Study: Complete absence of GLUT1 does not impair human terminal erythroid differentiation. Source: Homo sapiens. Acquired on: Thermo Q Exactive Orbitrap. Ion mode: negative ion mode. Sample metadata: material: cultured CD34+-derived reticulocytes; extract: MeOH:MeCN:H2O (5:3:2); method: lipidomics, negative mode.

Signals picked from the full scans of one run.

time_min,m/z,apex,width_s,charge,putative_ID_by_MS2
3.36,165.0397,7.6e5,11,-,
3.36,814.5371,7.6e5,5,-,
3.36,768.5544,4.4e5,5,1,
3.36,149.0083,3.7e5,15,-,
3.38,790.5383,5.5e6,6,1,PE 40:6; C45H78NO8P [M-H]-
3.38,826.5963,5.4e6,4,1,
3.38,746.5131,3.5e6,6,1,
3.38,850.5964,2.9e6,5,1,C48H85NO9P-
3.38,752.5229,1.7e6,5,1,
3.38,367.3578,1.3e6,5,-,
3.38,789.6121,9.0e5,5,1,
3.38,805.5780,7.6e5,6,-,
3.38,876.6120,7.5e5,6,1,
3.38,800.5817,5.4e5,4,-,
3.38,829.5735,2.9e5,8,-,
3.40,818.5914,7.7e7,5,1,
3.40,722.5127,1.7e7,5,-,C41H74NO7P [M-H]-
3.40,868.6067,1.6e7,5,1,PC 38:4; C46H84NO8P [M+CH3COO]-
3.40,852.6119,1.2e7,5,-,
3.40,1175.7751,8.8e6,5,-,
3.40,772.5283,3.1e6,4,1,C45H76NO7P [M-H]-
3.40,821.5654,2.5e6,5,1,
3.40,724.5242,2.2e6,5,1,
3.40,744.5538,1.9e6,5,-,
3.40,1238.7716,1.9e6,4,1,
3.40,900.5940,9.1e5,6,-,
3.40,796.5471,7.3e5,5,1,
3.40,250.1444,3.2e5,5,-,
3.40,815.6279,3.0e5,5,-,
3.42,748.5283,2.9e7,4,1,
3.42,845.6101,6.9e6,5,1,
3.42,716.5234,6.7e6,5,1,PE 34:1; C39H76NO8P [M-H]-
3.42,894.6226,1.4e6,5,1,
3.42,871.5810,8.3e5,5,1,
3.42,841.6449,6.5e5,5,-,
3.42,847.5805,6.4e5,5,1,
3.42,547.4218,4.0e5,19,1,
3.42,840.6125,3.6e5,5,-,
3.42,950.6102,3.3e5,5,-,
3.42,381.3735,3.1e5,5,-,
3.42,770.5715,2.4e5,8,-,
3.42,926.6089,2.3e5,5,-,
3.45,766.5387,3.8e7,6,1,
3.45,792.5536,5.2e6,5,-,PE 40:5; C45H80NO8P [M-H]-
3.45,774.5440,5.1e6,6,1,
3.45,742.5389,3.1e6,5,1,
3.45,533.4060,2.7e6,20,1,
3.45,867.6603,2.6e6,4,-,
3.45,832.6075,2.0e6,4,1,
3.45,878.6277,1.8e6,6,1,
3.45,599.5004,1.5e6,4,-,
3.45,473.3847,1.3e6,20,1,
3.45,802.5977,1.2e6,6,1,
3.45,736.5289,1.1e6,5,-,
3.45,829.5358,7.0e5,5,-,
3.45,848.5428,5.7e5,4,-,
3.45,762.5444,4.5e5,5,-,
3.45,141.0156,4.2e5,6,-,
3.45,800.5590,3.8e5,6,-,
3.45,873.5954,3.6e5,5,1,
3.45,593.3726,3.1e5,21,-,
3.45,365.2183,1.8e5,13,-,
3.47,854.6273,8.5e6,5,1,
3.47,804.6124,7.9e6,6,-,
3.47,830.6277,5.7e6,4,1,C44H86NO7P [M+CH3COO]-
3.47,880.6433,3.2e6,6,1,
3.47,700.5287,1.9e6,4,-,C39H76NO7P [M-H]-
3.47,896.6385,1.5e6,4,1,
3.47,828.6106,1.5e6,7,1,
3.47,857.6030,7.6e5,6,1,
3.47,807.5871,7.3e5,7,-,
3.47,287.9945,6.7e5,89,-,
3.47,305.1973,6.3e5,25,-,
3.47,893.6761,4.9e5,4,-,
3.49,750.5442,2.9e7,4,1,
3.49,776.5597,1.2e7,4,1,
3.49,846.6234,7.1e6,3,1,
3.49,726.5446,2.3e6,4,1,C41H77NO7P-
3.49,843.6600,1.5e6,5,1,
3.49,849.5977,6.4e5,4,-,
3.49,813.5405,5.9e5,5,1,
3.49,832.5486,5.0e5,4,1,
3.49,395.3892,2.8e5,5,-,
3.49,617.4825,2.4e5,25,1,
3.49,858.5639,2.4e5,5,1,
3.49,835.5250,2.3e5,5,-,
3.49,850.4691,2.2e5,4,-,
3.49,928.6293,1.8e5,3,-,
3.51,869.6756,7.9e6,4,1,
3.51,794.5711,3.5e6,4,-,
3.51,872.6492,1.5e6,3,1,
3.51,845.6323,7.4e5,3,-,
3.51,764.5599,6.8e5,4,1,
3.51,802.5745,6.0e5,2,1,
3.51,796.5795,5.4e5,4,-,
3.51,906.6593,5.3e5,4,1,
3.51,795.6360,2.9e5,3,1,
3.51,951.6793,2.5e5,3,1,
3.51,633.6192,1.9e5,4,-,
3.52,895.6915,1.2e6,3,1,
